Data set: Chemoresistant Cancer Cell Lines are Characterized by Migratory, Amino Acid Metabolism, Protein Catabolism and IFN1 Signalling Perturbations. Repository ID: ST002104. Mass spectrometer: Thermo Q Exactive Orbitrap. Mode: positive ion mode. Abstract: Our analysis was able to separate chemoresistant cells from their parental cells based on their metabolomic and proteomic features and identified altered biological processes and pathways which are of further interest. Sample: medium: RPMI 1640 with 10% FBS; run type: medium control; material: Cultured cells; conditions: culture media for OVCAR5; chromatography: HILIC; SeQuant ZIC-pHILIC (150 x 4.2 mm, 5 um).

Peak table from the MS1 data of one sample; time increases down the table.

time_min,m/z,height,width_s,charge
6.56,91.0542,5.0e5,7,-
6.58,372.7500,2.6e6,97,-
6.58,146.9620,1.3e6,13,-
6.58,558.4536,1.3e6,52,-
6.58,149.1325,1.1e6,12,-
6.58,769.5090,5.1e5,7,-
6.59,144.9726,2.0e6,25,-
6.62,144.9666,1.4e6,6,-
6.62,698.5425,4.9e5,6,-
6.65,507.7097,8.6e5,52,-
6.68,404.3371,4.8e5,31,-
6.71,586.4853,2.4e6,57,-
6.71,501.7153,9.3e5,51,-
6.71,247.1280,7.0e5,55,-
6.71,331.2019,6.7e5,34,-
6.71,353.2065,5.1e5,26,-
6.74,168.0688,8.5e5,10,-
6.76,326.8232,5.3e5,12,-
6.79,257.1495,2.3e6,53,-
6.79,340.2813,5.0e5,16,-
6.80,409.2925,8.6e5,35,-
6.80,163.0756,5.2e5,10,-
6.82,147.0013,7.6e5,17,-
6.85,167.1430,2.2e6,45,-
6.85,144.9662,1.1e6,11,-
6.85,146.9571,6.6e5,12,-
6.85,459.6859,6.1e5,36,-
6.86,374.7483,1.9e6,95,-
6.86,145.0013,1.6e6,11,-
6.86,597.6385,1.6e6,33,-
6.86,144.9606,1.4e6,10,-
6.86,232.1906,9.1e5,29,-
6.86,418.7766,8.4e5,62,-
6.86,585.4884,7.1e5,55,-
6.86,170.0812,5.8e5,30,-
6.86,215.1752,5.3e5,16,-
6.90,862.4353,7.3e5,18,-
6.90,239.1276,6.3e5,17,-
6.91,383.2173,1.8e6,51,-
6.91,419.7725,1.3e6,26,-
6.91,336.1803,1.2e6,44,-
6.91,686.5693,1.0e6,15,-
6.91,704.5772,6.2e5,52,-
6.93,288.2531,2.3e6,63,-
6.93,587.4884,1.1e6,45,-
6.93,146.9611,5.3e5,5,-
6.94,463.6822,9.5e5,51,-
6.94,546.3537,7.8e5,14,-
6.94,405.1991,4.9e5,13,-
6.97,775.5018,8.3e5,19,-
6.97,287.8150,5.0e5,31,-
6.99,145.0298,5.7e5,4,-
6.99,241.1544,5.5e5,43,-
6.99,557.4567,5.0e5,12,-
7.00,277.1990,7.1e5,11,-
7.00,260.2218,6.1e5,41,-
7.00,147.0017,5.1e5,9,-
7.02,684.5718,2.4e6,34,-
7.02,505.7119,1.7e6,69,-
7.02,244.1904,1.1e6,22,-
7.02,331.2540,1.1e6,24,-
7.02,260.1856,6.4e5,12,-
7.03,525.3745,1.5e6,23,-
7.03,130.1590,1.1e6,99,-
7.03,401.2470,6.6e5,25,-
7.03,384.2207,4.7e5,46,-
7.05,276.1956,2.1e6,68,-
7.05,860.4360,8.6e5,22,-
7.05,288.1439,7.6e5,19,-
7.05,365.2065,6.2e5,19,-
7.06,523.3591,1.0e6,17,-
7.06,259.2200,8.1e5,16,-
7.06,351.2500,8.0e5,18,-
7.06,592.6455,7.8e5,40,-
7.08,814.6863,6.2e5,24,-
7.09,400.2438,2.5e6,51,-
7.09,416.7790,2.3e6,105,-
7.09,276.7275,1.5e6,20,-
7.09,144.9666,9.4e5,12,-
7.09,678.5766,8.4e5,24,-
7.11,239.1388,3.4e6,12,1
7.11,518.3220,1.1e6,12,-
7.11,340.2169,9.7e5,13,-
7.11,145.0050,9.4e5,10,-
7.12,522.3560,3.2e6,19,-
7.12,193.1338,6.1e5,11,-
7.14,305.1044,3.1e6,4,-
7.14,307.1028,1.2e6,9,-
7.14,256.1651,1.1e6,7,-
7.14,226.1800,8.3e5,18,-
7.15,589.6450,2.4e6,53,-
7.15,454.8480,1.3e6,12,-
7.15,769.5068,1.2e6,17,-
7.15,243.0879,9.3e5,6,-
7.17,195.1228,3.0e6,16,-
7.17,680.5710,2.7e6,32,1
7.17,113.3347,2.2e6,9,-
7.17,498.4017,1.5e6,12,-
7.17,771.5054,1.4e6,24,-
7.17,724.5674,1.3e6,8,-
